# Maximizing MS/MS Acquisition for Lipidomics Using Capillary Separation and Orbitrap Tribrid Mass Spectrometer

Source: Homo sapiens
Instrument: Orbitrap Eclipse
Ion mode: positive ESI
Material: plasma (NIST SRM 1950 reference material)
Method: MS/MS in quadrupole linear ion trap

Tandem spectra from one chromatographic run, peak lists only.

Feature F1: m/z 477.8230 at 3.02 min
108.0411 26
169.0031 14
183.8971 23
214.9960 27
223.0810 30
224.8280 17
226.8860 35
228.2030 20
241.2200 18
242.0811 17
285.1701 17
289.0911 16
295.8291 31
300.8930 18
335.3960 17
355.2690 28
355.8570 14
356.8491 16
361.7900 20
364.8900 17
372.0921 18
381.9571 18
390.9380 20
405.7040 100
412.0670 15
423.6810 53
424.0430 15
461.4160 16

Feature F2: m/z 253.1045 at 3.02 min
54.9710 16
57.0211 51
59.0390 14
66.9671 11
68.9790 13
71.0750 11
81.0890 17
83.0710 20
84.9660 20
95.0780 38
97.0450 20
99.0120 100
109.1080 22
111.0221 10
120.9640 10
123.1040 17
135.0580 13
137.0190 16
140.9491 60
151.1191 13
152.9541 12
179.1260 25
184.8621 10
189.0201 9
197.0670 84
207.2340 11
225.1381 13
235.1470 20

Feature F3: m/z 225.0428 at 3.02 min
54.9561 100
56.9600 4
67.0510 1
69.0280 3
70.9790 1
72.9510 21
79.0030 1
81.0211 2
83.0881 53
84.9591 2
95.0441 3
97.1050 2
105.0190 1
107.0890 3
108.0020 1
109.0170 3
111.0731 2
121.0980 3
123.0980 4
125.1010 2
135.1151 2
149.0440 1
151.0171 2
153.0380 2
162.9460 1
169.1241 1
191.1520 1
209.1230 9

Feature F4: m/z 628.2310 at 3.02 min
91.1110 31
149.1710 18
167.0620 62
221.1530 17
223.0010 67
224.1241 41
225.0020 68
225.8370 19
226.1430 38
227.0681 100
228.8241 31
239.2240 26
239.8180 25
240.1640 29
240.9870 85
285.0070 34
296.1260 24
297.2220 42
299.0381 52
300.9281 40
303.1900 18
327.2700 21
348.0740 18
355.1290 86
356.9970 29
373.3320 18
557.2470 23
610.4240 20

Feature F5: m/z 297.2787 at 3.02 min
54.9540 27
57.0391 17
69.0490 6
71.0930 8
73.0451 27
74.0221 3
75.0360 6
81.0670 14
82.9500 4
85.0520 3
91.0480 29
92.0500 3
92.9061 6
97.0980 6
109.1030 3
110.9600 4
121.0340 4
123.0571 4
139.1171 3
225.0930 37
225.9471 16
226.9991 100
229.1000 20
264.9490 3
267.1021 3
278.9171 3
280.9650 8
282.9880 14

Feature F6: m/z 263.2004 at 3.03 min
56.9661 52
68.9730 36
80.9550 37
83.0771 22
95.0470 74
105.0450 29
109.0641 68
113.0630 32
119.0681 31
123.1560 55
133.0280 41
135.0470 30
137.0610 42
142.9960 26
144.9430 27
149.1080 27
161.0900 35
161.9900 41
162.8990 100
171.0490 27
175.2000 21
193.2160 25
207.1860 24
217.0980 51
219.0311 39
221.2831 22
245.1701 57
253.0911 22

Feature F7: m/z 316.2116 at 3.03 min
55.9041 28
71.0080 47
81.0071 100
82.0320 46
83.0710 72
90.9730 32
92.0551 40
97.0700 90
98.9881 42
101.8981 49
108.0900 36
121.0220 39
121.9881 37
137.1170 33
149.1300 50
149.9790 44
150.8670 28
202.9771 53
204.1450 73
216.2050 41
221.2711 46
227.0640 65
228.1000 34
244.0701 47
257.0780 58
260.2090 26
263.0611 46
281.0110 50

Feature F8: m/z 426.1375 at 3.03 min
56.9991 8
71.0291 14
81.0321 3
93.0560 1
97.0841 3
111.0700 2
121.0721 11
139.0621 26
149.0990 3
157.0611 3
167.0670 2
185.0551 19
202.1410 1
203.0710 100
203.8540 2

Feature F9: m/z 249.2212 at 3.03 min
54.9560 9
56.9420 67
58.9990 27
66.9691 10
84.9781 8
95.1230 21
104.9970 12
107.0350 13
118.0571 51
121.1480 17
123.1110 28
133.0890 26
135.0220 17
137.0380 27
147.0070 15
148.9150 8
159.9751 17
161.0650 100
171.1870 8
175.0860 14
179.0461 8
188.8820 14
189.2350 9
193.0520 94
207.1790 8
212.9900 11
221.2440 11
231.0971 29

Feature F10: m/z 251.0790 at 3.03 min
40.9281 2
58.9841 100
66.9530 2
69.0100 2
80.9940 2
93.0790 2
95.0760 11
98.9470 23
105.0980 2
107.0861 2
120.0041 7
121.1440 3
122.9880 2
131.1120 2
133.1541 2
134.9970 3
137.0800 2
148.9370 26
152.9150 4
163.1130 3
175.0160 3
177.0720 4
187.0381 2
191.1670 3
205.1470 3
215.1910 2
233.0850 10
251.0800 43

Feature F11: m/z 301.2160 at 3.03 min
54.9270 38
56.9300 47
69.0091 38
88.0041 20
99.0000 42
108.9851 39
113.1431 39
119.0141 21
121.1210 34
129.0290 30
137.0840 58
164.9230 30
199.2020 22
210.9290 33
214.7490 24
215.0750 38
229.0451 20
231.2600 23
241.1020 77
241.8951 33
242.2650 54
254.9600 87
260.0191 22
273.2321 23
282.8230 47
283.1880 100
285.2980 31
287.0020 20

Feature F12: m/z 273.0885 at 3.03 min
54.9610 40
68.9200 64
71.0650 35
80.9570 38
85.0281 40
90.9090 31
105.1460 34
111.0480 49
121.0171 43
129.1400 56
133.0260 49
137.0591 68
149.0520 34
171.0380 35
173.0481 46
174.9580 100
187.0150 67
189.0581 61
197.2351 41
201.1760 56
202.0750 28
209.2641 41
215.1320 42
218.7650 39
231.0470 46
245.1490 41
254.7341 35
255.1370 83
